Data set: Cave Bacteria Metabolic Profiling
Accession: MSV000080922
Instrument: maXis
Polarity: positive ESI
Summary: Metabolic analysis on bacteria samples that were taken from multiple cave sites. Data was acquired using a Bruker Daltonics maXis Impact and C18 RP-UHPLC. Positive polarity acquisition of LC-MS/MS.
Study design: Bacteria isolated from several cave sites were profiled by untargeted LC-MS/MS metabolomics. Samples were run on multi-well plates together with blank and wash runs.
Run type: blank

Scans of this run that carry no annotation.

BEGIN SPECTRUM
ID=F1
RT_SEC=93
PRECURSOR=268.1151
m/z	RA
53.0823	14.2
101.0594	85.2
102.0605	11.7
112.0751	20.4
113.9577	10.5
115.9632	12.1
131.0488	11.4
132.9673	13.5
154.9802	10.4
158.0565	10.2
162.0575	10.5
172.0968	27.6
173.0820	13.0
186.1122	100.0
186.1415	12.6
200.1228	11.4
204.9090	10.5
211.0377	10.7
END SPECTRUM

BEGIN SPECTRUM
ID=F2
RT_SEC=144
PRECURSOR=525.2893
m/z	RA
143.0827	12.6
173.1060	13.7
186.1124	14.2
212.2500	13.9
215.0684	15.7
216.0899	12.6
230.0327	14.6
242.0552	15.2
274.8978	15.2
291.1857	18.1
301.1469	16.3
302.8742	13.5
324.8633	12.9
423.0804	13.3
487.5276	14.6
506.1581	13.3
523.2811	18.7
525.2903	100.0
END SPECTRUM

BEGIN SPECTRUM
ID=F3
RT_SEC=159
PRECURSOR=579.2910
m/z	RA
109.1025	6.4
146.0270	6.1
184.8881	6.0
223.0732	5.6
227.2041	6.1
247.0064	6.1
268.1181	6.1
271.1530	5.5
278.2014	6.2
301.1402	100.0
302.1461	11.3
303.1263	6.1
303.1921	10.6
309.1012	6.4
315.1883	12.3
341.1844	6.0
385.8395	5.6
533.4006	6.8
END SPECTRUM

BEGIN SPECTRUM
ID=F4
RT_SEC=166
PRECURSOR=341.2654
m/z	RA
105.0324	10.1
123.1197	11.1
147.0835	10.4
159.1183	14.4
164.0378	10.3
187.1088	9.7
197.0366	9.4
197.1510	9.4
205.0633	9.7
217.0348	11.6
217.0816	9.4
222.1987	10.9
223.8730	10.6
255.1677	10.4
263.2676	10.1
323.2603	9.4
339.2375	10.1
341.2643	100.0
END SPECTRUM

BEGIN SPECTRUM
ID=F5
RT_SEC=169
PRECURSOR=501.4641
m/z	RA
91.0586	13.0
111.0758	17.7
123.1121	12.6
133.1053	13.8
147.1101	13.4
147.9140	13.4
158.9698	15.1
184.8914	40.4
192.0049	13.6
213.0966	12.8
216.1339	13.2
227.1956	14.0
307.0085	14.2
321.1482	12.8
343.2285	13.8
367.2059	13.8
386.3677	18.1
501.4641	100.0
END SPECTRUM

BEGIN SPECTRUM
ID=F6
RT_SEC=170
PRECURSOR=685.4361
m/z	RA
152.0720	10.0
153.0517	11.9
155.0154	9.9
164.9199	9.0
172.0903	10.4
264.8311	10.0
279.0829	11.6
290.2539	10.2
325.2145	10.0
341.0172	9.4
343.2231	13.2
361.2671	9.0
388.2885	10.6
410.2592	10.2
487.3173	11.0
496.4120	9.1
611.4079	9.0
685.4383	100.0
END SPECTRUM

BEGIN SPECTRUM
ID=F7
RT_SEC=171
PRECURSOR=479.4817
m/z	RA
78.9537	39.4
109.1008	39.4
121.1034	33.0
141.1280	38.3
172.0957	51.6
173.0279	35.6
197.1904	34.6
225.1493	38.8
227.2438	41.0
240.2252	33.5
254.1067	36.2
303.1516	33.5
311.7604	35.6
343.2235	100.0
393.8354	33.0
418.4004	32.4
433.3645	32.4
461.4271	60.6
END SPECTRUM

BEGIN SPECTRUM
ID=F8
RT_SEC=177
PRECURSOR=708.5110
m/z	RA
184.8953	15.7
226.0495	17.2
226.9530	22.9
311.2962	19.5
315.8235	16.9
404.8418	17.4
439.2014	56.3
495.2704	57.2
496.2653	40.5
505.9081	15.9
507.3483	16.3
551.3314	100.0
552.3306	41.1
607.3904	68.8
608.3985	37.9
609.3964	18.6
663.4533	39.8
664.4542	27.3
END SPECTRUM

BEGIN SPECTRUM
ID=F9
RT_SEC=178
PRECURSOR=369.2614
m/z	RA
126.9673	9.6
129.9910	8.5
134.9925	10.2
158.0822	9.6
162.0606	10.1
186.8833	8.8
202.1194	10.7
216.1222	9.0
217.0173	9.1
227.0368	9.5
237.1202	8.5
263.2709	8.7
301.1748	13.0
330.0215	10.1
331.2179	9.1
335.2930	10.4
367.2232	10.4
369.2602	100.0
END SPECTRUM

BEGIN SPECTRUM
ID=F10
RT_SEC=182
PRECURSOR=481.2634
m/z	RA
140.0717	14.2
148.9835	12.6
150.9952	11.1
163.1402	10.9
184.8891	12.4
193.2047	10.9
207.1721	12.6
216.9731	16.2
247.1316	11.3
250.1909	10.9
253.1047	11.7
268.1243	10.9
343.1896	11.5
343.2249	26.2
345.2290	11.7
367.2227	12.0
380.8233	12.0
481.2614	100.0
END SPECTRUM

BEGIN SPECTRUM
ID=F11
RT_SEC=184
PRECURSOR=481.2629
m/z	RA
56.0797	14.8
98.0705	16.1
119.0834	13.0
121.1078	13.2
124.1211	14.8
137.1314	13.0
152.0697	14.0
162.9984	16.3
184.8900	17.9
211.2437	13.6
216.1165	14.4
280.9859	13.0
286.1541	12.6
291.3219	13.6
342.9658	13.6
442.2500	13.0
479.4913	14.4
481.2610	100.0
END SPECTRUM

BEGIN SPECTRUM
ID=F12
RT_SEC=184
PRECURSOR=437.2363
m/z	RA
158.0822	10.4
174.1015	9.5
174.9918	10.9
181.0920	9.7
184.8905	35.4
209.1917	10.1
211.0647	11.1
236.1572	12.1
261.1404	9.7
272.2876	11.2
279.9173	9.9
297.1456	10.2
327.2292	14.9
340.9734	10.6
348.2316	9.7
356.2262	10.1
371.2532	11.4
437.2374	100.0
END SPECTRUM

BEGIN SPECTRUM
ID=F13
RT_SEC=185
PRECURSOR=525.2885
m/z	RA
81.9202	9.5
130.0886	8.3
162.9984	8.2
179.1818	9.9
190.9131	9.0
252.8787	13.6
275.1784	9.3
286.9684	8.9
320.8640	8.9
325.2150	8.1
387.1459	10.8
454.9119	8.2
459.3446	9.0
466.3409	8.3
522.5977	24.3
523.4516	8.7
523.5957	13.2
525.2891	100.0
END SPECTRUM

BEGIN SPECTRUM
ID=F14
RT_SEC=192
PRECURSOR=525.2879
m/z	RA
148.0981	11.7
159.0009	11.3
161.1385	16.4
172.0958	20.1
184.8848	11.3
185.8876	12.4
200.0564	14.5
249.1144	13.2
307.2356	12.4
333.1641	12.2
345.1414	13.2
347.3089	13.2
349.1525	12.2
351.9959	12.0
364.7976	12.4
432.8560	13.4
522.6015	11.5
525.2916	100.0
END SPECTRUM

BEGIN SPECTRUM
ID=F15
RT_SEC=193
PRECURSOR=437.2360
m/z	RA
134.1047	10.7
134.9901	13.5
149.0234	11.8
170.9939	11.1
177.0248	11.8
178.1665	13.2
184.8874	25.0
187.0381	14.3
191.0010	11.2
193.1551	11.2
199.0254	12.5
204.0285	14.4
239.0923	10.9
240.0892	11.1
331.1759	10.9
333.1703	10.9
349.8279	19.3
437.2379	100.0
END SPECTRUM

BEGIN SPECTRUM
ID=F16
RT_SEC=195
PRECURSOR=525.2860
m/z	RA
107.9657	10.3
117.9455	11.3
153.0146	9.6
158.0918	9.6
164.9605	9.8
184.8894	13.3
226.1090	9.6
239.1957	10.3
256.9168	11.9
367.0170	9.9
384.8877	11.4
442.1211	9.8
464.7487	9.8
479.2369	9.9
522.5853	14.6
523.2689	13.4
523.6036	13.4
525.2892	100.0
END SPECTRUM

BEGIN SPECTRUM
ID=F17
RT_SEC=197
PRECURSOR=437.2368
m/z	RA
123.1154	20.6
155.0354	12.5
163.0009	12.5
172.0956	23.3
173.0125	14.5
179.1738	14.7
184.8881	16.9
203.9975	12.9
209.0853	13.3
217.1317	12.5
292.9901	16.3
294.1754	13.1
313.1780	13.5
316.8207	12.7
327.8407	12.9
425.2672	15.3
435.1331	14.7
437.2363	100.0
END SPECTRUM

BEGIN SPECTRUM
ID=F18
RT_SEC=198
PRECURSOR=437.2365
m/z	RA
155.0082	13.2
157.0318	13.0
157.1038	13.6
157.2012	13.6
167.0046	15.1
173.0104	13.4
184.8882	25.1
201.0190	12.8
204.0317	13.9
209.0825	18.8
210.8770	12.8
218.0466	12.1
237.9047	12.8
313.1800	13.2
317.8159	12.3
332.7757	16.2
368.7909	12.3
437.2346	100.0
END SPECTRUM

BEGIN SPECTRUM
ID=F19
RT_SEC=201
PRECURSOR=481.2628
m/z	RA
109.1058	12.1
137.1353	9.6
140.9865	9.6
167.1795	9.5
172.0935	9.0
189.0121	8.7
199.9610	9.7
220.9684	12.6
229.0426	10.3
240.0900	9.2
250.2610	9.2
261.8962	9.9
265.2039	8.9
295.0732	10.3
326.8918	9.7
327.7801	8.6
375.7370	8.9
481.2616	100.0
END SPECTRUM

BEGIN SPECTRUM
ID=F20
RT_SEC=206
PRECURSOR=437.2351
m/z	RA
130.0875	13.7
130.1676	10.8
136.9207	12.9
140.0152	11.5
158.9928	17.4
162.9070	12.5
172.9882	10.6
176.0000	10.8
184.8908	22.3
189.0059	10.1
267.9712	10.4
268.8212	13.2
292.7921	11.0
305.1718	11.5
314.8347	10.4
373.3734	11.1
376.2211	10.8
437.2335	100.0
END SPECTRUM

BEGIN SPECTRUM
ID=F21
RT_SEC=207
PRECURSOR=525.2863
m/z	RA
172.1024	11.5
178.9872	11.5
182.9232	10.0
186.9944	10.4
188.9977	11.0
190.9127	11.2
239.9289	10.4
254.1016	10.6
317.1845	12.1
321.2367	11.3
354.1873	11.0
355.1831	11.0
366.8000	11.3
381.3354	13.2
383.7614	13.0
460.6780	10.2
466.3355	12.1
525.2858	100.0
END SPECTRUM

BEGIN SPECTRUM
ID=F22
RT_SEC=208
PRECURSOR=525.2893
m/z	RA
145.9553	8.5
173.0096	7.9
184.8934	8.5
257.9349	7.9
300.1928	7.9
320.8494	8.5
335.0204	7.9
374.8508	7.9
379.3826	10.7
388.8101	8.2
397.1837	9.3
415.7901	9.3
430.2831	8.1
447.0352	9.5
464.8741	8.8
488.7187	8.5
501.3407	10.2
525.2910	100.0
END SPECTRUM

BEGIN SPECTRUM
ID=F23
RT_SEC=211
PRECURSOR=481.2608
m/z	RA
157.1014	6.7
181.0465	8.3
184.8482	8.2
184.8887	10.8
186.1124	7.1
186.9350	7.7
225.1479	7.3
274.9595	12.3
284.9078	6.9
313.9683	8.0
327.8586	10.0
339.1112	8.0
345.2075	7.8
349.3006	10.8
351.2686	8.4
397.0488	6.9
409.0042	6.9
481.2611	100.0
END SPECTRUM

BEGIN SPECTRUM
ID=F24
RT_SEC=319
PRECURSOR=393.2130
m/z	RA
122.9854	9.4
137.9743	8.3
149.0240	10.6
150.9711	9.3
151.1470	9.6
157.1039	8.2
173.0095	8.7
174.1068	7.9
174.9866	8.3
196.9280	9.7
220.0648	7.9
261.8925	10.6
295.8518	7.9
308.1383	14.1
326.3380	10.2
331.2027	12.5
391.2046	8.2
393.2107	100.0
END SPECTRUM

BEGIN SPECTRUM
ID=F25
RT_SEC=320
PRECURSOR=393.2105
m/z	RA
111.9701	11.0
128.0134	11.0
133.9714	12.0
142.9830	11.0
155.0131	10.8
182.0536	15.7
208.0232	10.8
270.9346	11.1
276.8957	14.5
290.2067	13.3
305.3775	12.4
323.2321	13.1
327.1732	20.7
347.1932	14.5
348.1844	15.6
357.2849	10.4
360.4329	13.1
393.2116	100.0
END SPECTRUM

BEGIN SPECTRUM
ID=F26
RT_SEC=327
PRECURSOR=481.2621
m/z	RA
134.9995	6.9
172.1004	8.0
186.1044	8.4
195.0885	7.1
200.8273	6.8
210.9694	8.1
244.9932	7.1
249.1864	7.2
254.1065	10.3
285.9692	8.5
313.2046	11.5
351.3880	7.4
360.2481	9.1
360.8067	7.7
370.2964	7.8
387.2711	7.9
397.4689	8.7
481.2647	100.0
END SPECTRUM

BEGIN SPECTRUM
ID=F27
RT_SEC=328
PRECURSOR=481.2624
m/z	RA
101.0635	7.4
123.0206	7.4
125.0485	7.3
172.0947	20.4
181.0171	7.3
184.0384	7.3
185.0402	7.1
199.0930	7.1
201.0387	6.5
235.0771	7.2
300.1410	6.4
327.9451	7.0
335.9777	7.7
347.1493	6.3
349.1537	6.7
365.8991	8.7
436.8640	7.8
481.2615	100.0
END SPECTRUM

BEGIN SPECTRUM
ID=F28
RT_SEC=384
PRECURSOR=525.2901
m/z	RA
111.1155	13.0
148.9819	15.0
184.0569	15.5
194.0733	13.3
195.0798	14.2
233.0848	14.4
254.9517	12.2
291.2332	12.8
301.1344	23.0
325.0424	13.9
346.1595	15.9
368.9504	13.5
369.1910	14.6
391.0859	17.7
397.1948	12.6
398.6857	16.1
399.1939	15.7
525.2886	100.0
END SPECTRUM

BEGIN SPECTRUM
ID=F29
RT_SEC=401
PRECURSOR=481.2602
m/z	RA
97.0629	10.8
108.0566	10.1
172.0964	9.9
177.1673	8.7
179.1839	9.1
184.8882	9.1
186.1119	11.0
191.0636	9.1
199.9572	9.1
223.0672	10.4
247.1282	9.1
249.1102	9.1
341.2914	9.1
343.1782	10.7
344.2282	9.8
345.2419	14.9
479.2712	10.2
481.2631	100.0
END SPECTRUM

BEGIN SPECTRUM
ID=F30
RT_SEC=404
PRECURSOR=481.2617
m/z	RA
121.1008	19.9
130.9989	11.5
133.0981	12.1
149.1370	10.3
197.0167	11.0
208.1315	10.7
265.1508	10.5
268.1207	12.0
322.8595	11.3
323.2096	13.2
343.2174	24.1
393.2267	12.3
413.2148	10.7
429.4391	13.9
435.2645	10.2
441.3256	10.8
461.4232	24.1
481.2634	100.0
END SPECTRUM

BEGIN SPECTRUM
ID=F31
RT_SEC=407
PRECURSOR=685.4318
m/z	RA
151.1119	13.7
161.0139	12.4
172.1007	13.3
196.9827	12.4
228.8875	12.6
266.0637	12.4
337.0992	12.4
346.7918	18.1
357.2313	17.9
365.1393	12.8
387.2595	13.1
457.2824	14.1
488.4609	13.1
524.9855	13.7
542.5000	12.6
585.4067	13.3
682.6249	13.3
685.4371	100.0
END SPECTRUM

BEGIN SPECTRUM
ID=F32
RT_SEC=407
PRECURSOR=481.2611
m/z	RA
98.9776	6.3
105.0706	7.0
113.0913	6.9
121.1005	7.3
123.1187	6.3
135.1143	9.8
137.1250	6.6
172.0947	6.4
180.1426	7.8
184.8865	7.3
196.8934	6.3
231.0881	6.7
343.2253	8.9
421.3510	8.9
428.4106	6.3
461.4311	10.8
479.3440	6.4
481.2598	100.0
END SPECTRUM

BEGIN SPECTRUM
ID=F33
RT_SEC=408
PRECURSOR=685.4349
m/z	RA
147.1119	13.0
172.0948	13.0
173.0976	15.7
205.0797	13.6
247.1247	13.4
279.1914	13.8
306.8828	14.6
333.2275	13.4
345.2023	12.5
369.2091	13.4
375.2531	20.5
419.3528	12.5
460.8134	13.6
557.4923	14.2
589.4056	15.3
639.6068	13.0
683.5295	25.1
685.4356	100.0
END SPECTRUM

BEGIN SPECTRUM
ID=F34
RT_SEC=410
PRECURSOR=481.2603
m/z	RA
109.1004	15.3
123.1173	8.4
125.0992	8.6
137.1370	7.8
172.0990	8.8
184.8909	8.9
227.0633	9.2
245.1137	7.7
266.1617	8.1
267.2622	11.6
285.1823	8.6
341.1266	10.2
341.2367	8.1
419.4202	8.5
435.2687	8.6
436.2687	8.4
461.4271	9.3
481.2616	100.0
END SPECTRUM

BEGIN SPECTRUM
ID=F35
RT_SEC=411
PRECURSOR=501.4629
m/z	RA
155.1761	12.7
158.0842	13.5
158.9702	14.9
161.0219	12.5
163.0005	15.1
167.9894	12.5
181.2066	12.7
213.0353	12.2
217.0814	14.3
242.8442	12.7
302.9846	12.7
343.2138	13.5
370.9345	13.1
373.2325	13.1
378.2054	12.7
487.4964	13.1
499.3928	24.3
501.4628	100.0
END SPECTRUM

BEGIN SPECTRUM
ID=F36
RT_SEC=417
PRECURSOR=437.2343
m/z	RA
109.1016	10.6
111.0987	12.2
135.1154	9.7
149.0182	10.4
183.2137	10.4
184.8875	22.4
186.1283	9.5
189.1699	9.4
196.9945	12.4
201.0974	10.4
231.0556	10.1
241.0397	9.7
291.2228	12.7
350.2553	11.6
434.4542	10.4
435.2290	9.5
435.2939	9.5
437.2357	100.0
END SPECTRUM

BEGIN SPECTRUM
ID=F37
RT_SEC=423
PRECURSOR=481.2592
m/z	RA
124.1205	8.1
125.1101	7.8
151.1414	7.8
157.0334	8.3
172.0957	11.7
184.8862	10.4
211.0636	7.7
226.0636	7.4
242.8529	7.9
242.9366	7.3
257.8537	7.9
277.2054	7.9
310.0309	8.0
343.2255	12.0
351.3676	8.1
435.2679	7.3
479.2780	9.3
481.2604	100.0
END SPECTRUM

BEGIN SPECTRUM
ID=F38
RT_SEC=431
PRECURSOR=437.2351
m/z	RA
139.0056	10.1
141.0223	12.5
154.9953	11.1
158.9948	10.1
167.0382	9.4
170.9980	18.6
175.0010	9.9
184.8853	10.1
184.9875	14.3
189.0038	8.9
203.0179	10.4
313.1693	11.7
315.1564	18.6
331.1756	14.4
333.1869	9.3
349.1898	12.8
367.1987	11.5
437.2367	100.0
END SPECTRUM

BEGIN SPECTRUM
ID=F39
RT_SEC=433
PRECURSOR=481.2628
m/z	RA
158.9951	7.1
172.0989	12.6
172.1210	10.6
173.0795	7.5
175.1119	8.3
184.0592	8.2
184.8854	15.2
186.1145	8.7
193.0883	7.3
265.1376	7.7
296.9046	9.3
302.8216	7.9
322.9879	7.7
360.9223	8.2
371.2403	10.1
407.8936	7.3
479.4780	8.1
481.2596	100.0
END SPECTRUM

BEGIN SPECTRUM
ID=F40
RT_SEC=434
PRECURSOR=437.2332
m/z	RA
131.0056	10.5
158.0340	11.7
158.9952	10.0
161.0149	11.7
162.9977	10.3
173.0099	17.4
184.8890	22.5
198.9941	10.7
244.2274	13.1
279.0356	10.7
309.1428	10.0
310.6895	11.9
310.9909	12.5
313.1644	12.0
324.1464	10.3
331.1768	11.9
416.6684	11.5
437.2348	100.0
END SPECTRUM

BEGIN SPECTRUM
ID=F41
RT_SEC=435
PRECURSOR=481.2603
m/z	RA
78.0956	9.0
129.9951	9.0
137.1299	11.6
144.0636	9.8
157.1008	12.1
168.0330	9.6
184.8858	10.7
200.9167	9.0
228.2418	9.5
255.0980	10.1
261.3160	9.6
275.1938	10.1
276.8649	9.8
288.9067	9.5
302.8492	12.5
327.2998	10.7
461.4291	13.5
481.2603	100.0
END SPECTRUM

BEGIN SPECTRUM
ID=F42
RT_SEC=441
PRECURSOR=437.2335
m/z	RA
97.1019	10.1
143.0037	7.3
144.9978	9.1
158.9956	9.4
167.0413	8.0
170.9953	9.9
172.0970	8.0
175.0082	7.3
186.9096	7.5
191.0357	7.8
202.9700	7.5
212.0842	12.5
269.0747	8.1
291.1270	7.5
296.1375	7.8
315.1548	7.6
435.2055	7.5
437.2349	100.0
END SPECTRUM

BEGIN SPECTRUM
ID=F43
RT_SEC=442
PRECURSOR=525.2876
m/z	RA
129.9932	12.2
182.8882	11.2
184.0405	13.1
229.8786	11.4
231.2036	10.8
244.8369	11.0
260.8345	11.9
275.0754	11.4
286.0625	11.4
301.3225	11.2
302.1720	11.9
311.8367	12.6
339.8759	11.0
477.0329	12.6
523.1167	12.4
523.2577	14.3
523.5970	19.2
525.2875	100.0
END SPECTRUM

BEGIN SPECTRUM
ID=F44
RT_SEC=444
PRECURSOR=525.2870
m/z	RA
101.0611	9.0
120.9869	8.7
141.9882	8.0
158.9599	14.4
211.9570	8.7
222.8592	8.6
243.9850	10.0
276.7920	8.7
291.8059	10.2
310.8576	9.2
320.7339	9.2
331.9334	7.9
333.1804	9.6
366.7002	10.9
393.7507	8.7
479.1836	8.0
481.2832	8.5
525.2886	100.0
END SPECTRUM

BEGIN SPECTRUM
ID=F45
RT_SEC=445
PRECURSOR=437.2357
m/z	RA
99.9729	12.6
128.0330	10.2
179.0000	10.2
184.8906	15.0
185.0123	10.2
186.0465	10.7
192.9694	11.4
195.0404	10.9
213.0087	11.0
304.9142	12.1
308.7862	10.9
326.8142	10.3
346.7773	10.3
351.1031	12.2
351.2000	11.2
377.0035	10.7
385.8701	12.1
437.2349	100.0
END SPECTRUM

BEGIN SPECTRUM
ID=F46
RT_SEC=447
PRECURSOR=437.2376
m/z	RA
105.1278	11.0
130.0866	11.4
137.1344	12.1
145.0147	14.1
162.8987	11.0
173.1029	12.3
176.8709	10.6
179.2023	11.7
189.0055	11.7
202.0226	10.6
207.0029	11.0
256.8972	11.6
311.3695	13.8
346.7886	12.8
349.1902	11.0
371.7611	11.4
412.8588	11.7
437.2332	100.0
END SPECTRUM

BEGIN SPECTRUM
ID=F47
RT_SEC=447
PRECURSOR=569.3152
m/z	RA
130.0880	10.9
172.0271	15.8
177.1592	13.2
189.8591	12.5
199.0304	15.0
231.0098	11.5
242.8592	13.0
252.0425	14.2
257.1138	10.7
357.8735	10.7
360.9863	12.5
425.1998	10.9
448.6863	10.7
467.9800	11.9
486.6971	10.7
500.6772	13.4
520.1377	10.7
569.3121	100.0
END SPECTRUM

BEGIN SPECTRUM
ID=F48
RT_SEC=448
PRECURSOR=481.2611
m/z	RA
62.0792	8.8
135.9361	7.2
162.9090	7.1
162.9953	7.8
168.0022	8.7
178.9578	7.3
184.8916	16.8
201.0408	7.3
228.9362	7.6
254.1081	9.5
254.1426	7.9
290.1212	6.6
306.9765	7.8
324.8879	8.4
354.2806	8.3
384.8445	7.3
479.4867	8.7
481.2600	100.0
END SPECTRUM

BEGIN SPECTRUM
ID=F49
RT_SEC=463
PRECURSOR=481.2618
m/z	RA
140.8962	9.3
147.8775	12.9
152.0080	10.4
180.9979	8.6
222.9160	8.8
241.8817	9.2
256.1685	9.6
305.9500	9.2
309.7481	9.2
353.8543	9.2
354.8908	8.8
358.3179	10.2
387.0236	8.9
398.2687	9.5
452.7890	11.5
459.1389	10.4
463.0359	8.6
481.2599	100.0
END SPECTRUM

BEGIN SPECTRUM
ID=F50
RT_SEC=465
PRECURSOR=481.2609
m/z	RA
128.9639	14.0
201.8901	16.0
225.1832	14.0
238.0695	14.7
238.8277	14.3
240.9326	13.8
242.9525	15.6
246.9002	15.1
301.8886	14.0
320.9160	14.7
323.1633	14.0
324.3364	13.2
351.3199	14.9
368.9233	14.3
374.7764	13.6
404.8450	14.0
408.7942	13.6
481.2619	100.0
END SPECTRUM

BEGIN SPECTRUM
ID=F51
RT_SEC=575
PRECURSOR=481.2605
m/z	RA
142.0146	10.2
144.0424	12.5
191.0913	10.5
194.0428	10.3
195.0632	10.7
197.0504	10.0
206.9262	11.1
220.1086	10.3
294.2226	10.5
297.8994	10.0
334.0163	12.3
334.0853	9.3
346.9783	10.2
350.9180	9.7
375.8012	9.5
381.2231	12.0
424.9960	9.7
481.2647	100.0
END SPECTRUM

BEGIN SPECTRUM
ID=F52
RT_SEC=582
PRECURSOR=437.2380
m/z	RA
97.9918	10.3
114.0919	9.8
128.9687	10.4
129.9775	10.6
142.0078	9.6
200.0140	9.8
219.9675	10.4
223.0027	9.8
233.1427	10.4
242.1050	10.1
260.8288	11.1
282.9953	10.9
292.2556	10.3
319.0359	10.1
332.0978	10.8
342.0571	10.3
389.8022	10.8
437.2354	100.0
END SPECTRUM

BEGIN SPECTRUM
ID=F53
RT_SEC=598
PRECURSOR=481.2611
m/z	RA
156.9756	10.6
164.9276	8.6
176.9721	9.0
208.0977	10.9
219.9792	9.3
233.0333	11.4
247.0820	10.2
249.1109	11.2
249.1454	8.6
272.1399	8.6
291.1895	9.5
319.9987	9.6
330.1192	9.7
339.8657	10.5
397.2904	9.7
398.3767	8.6
415.0807	9.3
481.2598	100.0
END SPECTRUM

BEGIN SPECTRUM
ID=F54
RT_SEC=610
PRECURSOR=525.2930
m/z	RA
132.0778	11.5
133.9922	12.9
149.0454	10.9
169.0454	12.4
205.0752	13.1
218.7753	13.8
226.9594	11.1
257.0706	12.2
301.1028	12.9
318.8374	12.0
320.9315	14.2
326.9742	11.5
331.2311	13.4
341.6862	10.9
410.3243	10.9
418.1812	12.7
467.2002	11.1
525.2917	100.0
END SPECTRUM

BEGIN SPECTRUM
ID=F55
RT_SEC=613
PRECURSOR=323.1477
m/z	RA
128.9891	10.2
131.0011	10.2
131.9772	10.4
137.0002	10.4
140.9935	9.7
157.1040	10.6
172.0983	11.7
175.1155	9.5
182.9748	14.3
195.1012	11.7
228.0596	10.4
233.1125	11.2
251.1269	11.9
251.1767	14.1
252.9946	10.2
264.1299	9.7
321.1827	14.3
323.1491	100.0
END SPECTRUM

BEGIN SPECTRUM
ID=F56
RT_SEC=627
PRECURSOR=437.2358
m/z	RA
58.0830	10.0
99.0393	11.4
128.9483	11.5
163.0337	10.9
187.0001	9.7
200.0757	10.7
213.0492	12.1
223.0707	13.1
223.1390	14.8
233.0908	9.8
265.0736	10.0
285.0854	9.8
317.2203	11.9
349.2334	10.0
350.2036	10.2
435.1700	10.5
435.3566	11.2
437.2377	100.0
END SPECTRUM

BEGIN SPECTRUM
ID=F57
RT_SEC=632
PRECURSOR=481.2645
m/z	RA
101.0555	10.4
127.1534	10.7
133.0962	11.1
149.0841	10.5
161.0198	12.3
172.1017	12.3
223.0204	10.0
226.0736	11.6
254.1004	17.3
275.2641	11.1
284.9314	10.0
293.2147	10.5
365.1542	11.1
431.4255	10.5
434.2048	12.7
461.4601	10.2
462.4363	10.4
481.2624	100.0
END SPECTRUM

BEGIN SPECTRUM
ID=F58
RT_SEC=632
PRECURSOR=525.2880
m/z	RA
140.0814	11.9
158.0746	12.5
169.1641	12.3
172.0928	21.8
184.8941	11.9
234.2701	13.9
247.1727	10.5
277.1736	10.3
291.1895	10.3
301.2136	10.3
303.3176	11.6
341.2010	11.6
365.1251	11.4
461.1399	11.2
466.2163	11.0
477.4988	11.4
522.6045	14.1
525.2864	100.0
END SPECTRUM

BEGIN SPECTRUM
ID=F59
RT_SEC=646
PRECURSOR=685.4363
m/z	RA
111.0445	8.6
115.0793	9.5
170.1558	10.4
184.9888	11.4
217.1669	8.5
238.8438	10.4
255.8448	8.2
259.1334	8.1
331.1893	8.8
341.1901	8.9
342.2079	8.3
345.2076	10.2
349.2376	8.5
403.3518	8.3
433.3748	9.0
451.3196	9.2
664.9467	8.6
685.4350	100.0
END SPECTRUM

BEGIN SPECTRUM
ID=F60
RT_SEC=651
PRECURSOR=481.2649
m/z	RA
158.9933	9.8
166.9867	9.5
167.0715	8.9
172.0969	9.3
194.0794	9.8
199.1690	10.1
226.9504	10.1
236.2124	9.2
287.1555	9.6
325.9148	8.9
343.2280	12.6
353.1978	9.3
437.2634	9.9
449.4597	8.9
461.4263	13.7
479.2907	18.5
479.3342	9.2
481.2632	100.0
END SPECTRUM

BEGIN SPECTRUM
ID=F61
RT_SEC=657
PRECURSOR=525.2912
m/z	RA
85.0606	7.5
99.0415	7.1
138.1100	8.8
172.0906	10.3
184.8887	9.4
191.1826	8.7
214.0383	7.2
214.1342	8.3
238.9762	8.2
243.0899	7.1
252.8703	10.6
266.1725	8.7
273.1578	8.8
275.1194	7.8
320.8640	10.0
329.2427	9.0
522.6083	8.7
525.2894	100.0
END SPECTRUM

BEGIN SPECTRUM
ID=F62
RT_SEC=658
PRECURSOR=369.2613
m/z	RA
114.0727	10.0
123.1131	10.0
130.0839	10.0
145.1109	10.5
161.1331	11.4
165.0245	10.4
173.8522	11.6
174.0837	10.7
184.8851	15.5
196.2310	10.0
232.0631	10.2
233.1302	10.2
258.2953	9.7
287.0825	9.7
308.9025	10.4
327.2297	16.1
367.1811	10.4
369.2627	100.0
END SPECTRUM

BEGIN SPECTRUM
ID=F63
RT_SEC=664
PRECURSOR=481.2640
m/z	RA
171.0076	9.0
182.0968	8.1
184.8930	9.9
209.9373	8.6
226.9505	7.8
233.2219	9.0
254.0995	10.0
292.9633	8.2
306.1287	8.1
312.3823	9.4
343.2218	11.6
373.2979	8.2
378.0716	8.6
461.4404	14.8
462.4434	8.4
466.4402	8.3
478.4933	7.7
481.2639	100.0
END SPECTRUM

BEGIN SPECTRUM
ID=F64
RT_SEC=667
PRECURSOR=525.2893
m/z	RA
123.1207	13.0
172.0930	13.0
184.8876	20.0
184.9158	13.3
190.0078	13.7
193.2050	17.7
223.2134	13.0
252.8774	23.8
258.9157	13.7
317.3339	13.9
331.1855	14.1
339.9573	17.1
363.1854	13.7
386.2702	17.5
387.2436	14.7
522.5963	33.1
523.4501	14.3
525.2888	100.0
END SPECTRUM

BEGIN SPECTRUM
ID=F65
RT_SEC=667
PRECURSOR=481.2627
m/z	RA
114.0983	8.4
128.9552	9.0
146.9390	10.3
165.0221	10.7
165.1626	7.9
167.0148	8.5
186.1097	14.0
242.8479	7.6
247.2415	8.9
252.8869	10.9
256.1055	7.6
312.8352	8.3
326.0148	7.9
417.1854	7.9
443.4488	8.6
461.4430	11.4
479.2396	8.3
481.2610	100.0
END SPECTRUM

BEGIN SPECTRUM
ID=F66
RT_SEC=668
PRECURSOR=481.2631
m/z	RA
101.0975	10.0
109.1050	9.2
127.0347	9.1
148.0085	9.7
148.9808	12.1
181.1991	9.2
184.8868	14.9
185.8930	10.0
202.8890	12.2
206.0355	9.6
206.0840	9.4
341.9359	11.0
342.7671	10.3
344.7720	10.3
385.1968	9.9
421.3616	9.6
435.2838	9.2
481.2632	100.0
END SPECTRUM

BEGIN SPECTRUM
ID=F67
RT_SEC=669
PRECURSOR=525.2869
m/z	RA
109.1001	10.9
120.9875	12.6
123.8643	9.9
184.8903	26.0
186.8862	9.3
226.0408	9.2
249.1111	9.9
252.8752	9.6
296.1528	9.5
298.9851	9.3
321.2091	9.1
346.8568	9.1
373.3475	9.1
457.2341	12.3
477.3383	8.9
486.3981	9.6
522.5970	10.2
525.2875	100.0
END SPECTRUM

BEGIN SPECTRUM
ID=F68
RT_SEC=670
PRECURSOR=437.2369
m/z	RA
109.1030	8.8
131.9340	10.0
144.0883	10.0
149.0242	24.5
158.1699	10.9
170.9984	8.7
173.0136	9.3
175.0105	9.9
177.0134	9.9
184.8888	13.5
185.9908	15.4
187.0305	15.9
191.0426	9.7
257.1027	9.4
316.3085	8.8
349.1898	13.8
355.8329	9.6
437.2388	100.0
END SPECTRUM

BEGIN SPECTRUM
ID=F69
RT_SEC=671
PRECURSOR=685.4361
m/z	RA
163.1483	4.8
193.9963	5.0
197.0872	5.3
224.9723	5.2
241.1505	5.8
250.1759	5.8
254.0993	6.3
285.0961	5.7
310.8487	6.0
320.1734	5.0
357.4431	5.0
380.1382	4.9
391.3228	4.9
403.0647	5.1
484.2207	5.0
487.4191	5.1
683.5354	5.8
685.4366	100.0
END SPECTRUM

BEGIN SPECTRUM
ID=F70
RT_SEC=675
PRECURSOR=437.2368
m/z	RA
116.9815	7.9
123.1176	8.0
142.0623	8.0
149.1327	9.1
153.9926	7.9
167.1458	8.5
168.0078	7.9
176.9812	8.2
184.8872	21.3
185.8865	8.9
269.1348	8.1
270.2348	10.3
312.8177	8.8
314.1797	8.2
342.4174	7.9
380.0486	9.7
435.2249	11.2
437.2368	100.0
END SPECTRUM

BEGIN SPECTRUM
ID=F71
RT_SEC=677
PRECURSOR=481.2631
m/z	RA
87.0279	11.3
107.0817	10.7
111.1167	8.9
130.0886	9.4
172.0945	13.0
184.8847	9.9
203.1836	9.4
211.0387	9.6
255.0569	9.3
273.1904	8.9
283.1492	10.7
296.8373	8.8
308.9170	8.8
323.8007	9.4
351.7980	9.1
354.3341	9.7
479.2484	18.7
481.2617	100.0
END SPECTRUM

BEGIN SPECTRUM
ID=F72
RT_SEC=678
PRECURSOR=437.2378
m/z	RA
118.9790	8.6
160.0076	8.8
162.9046	8.3
170.8724	8.6
184.8876	16.7
184.9917	9.0
187.0930	10.2
194.8944	10.9
197.1291	9.0
203.0127	8.6
216.0583	9.0
225.2199	8.6
258.8969	8.6
269.0935	9.0
331.1746	12.1
405.7630	8.8
434.2799	10.0
437.2375	100.0
END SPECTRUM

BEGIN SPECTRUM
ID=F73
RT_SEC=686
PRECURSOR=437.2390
m/z	RA
118.9801	8.6
132.9955	8.3
158.9959	18.3
175.0023	8.0
176.9819	9.0
178.9825	7.9
179.0916	8.9
184.8887	12.0
189.0112	9.9
223.1009	9.2
273.8975	8.7
282.0234	9.2
284.0902	10.0
307.1276	8.6
334.8497	8.0
378.0870	8.0
435.2194	12.4
437.2376	100.0
END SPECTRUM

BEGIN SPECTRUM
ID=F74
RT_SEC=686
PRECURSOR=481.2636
m/z	RA
123.1142	7.6
135.0043	5.9
172.0973	7.1
181.1163	6.4
190.0985	6.6
197.9449	5.9
206.0956	7.9
216.1080	6.2
223.1009	8.0
295.8179	6.1
321.3412	6.0
371.7977	6.1
379.7896	6.1
381.0729	6.0
392.3582	6.7
398.8417	6.9
434.9886	6.6
481.2623	100.0
END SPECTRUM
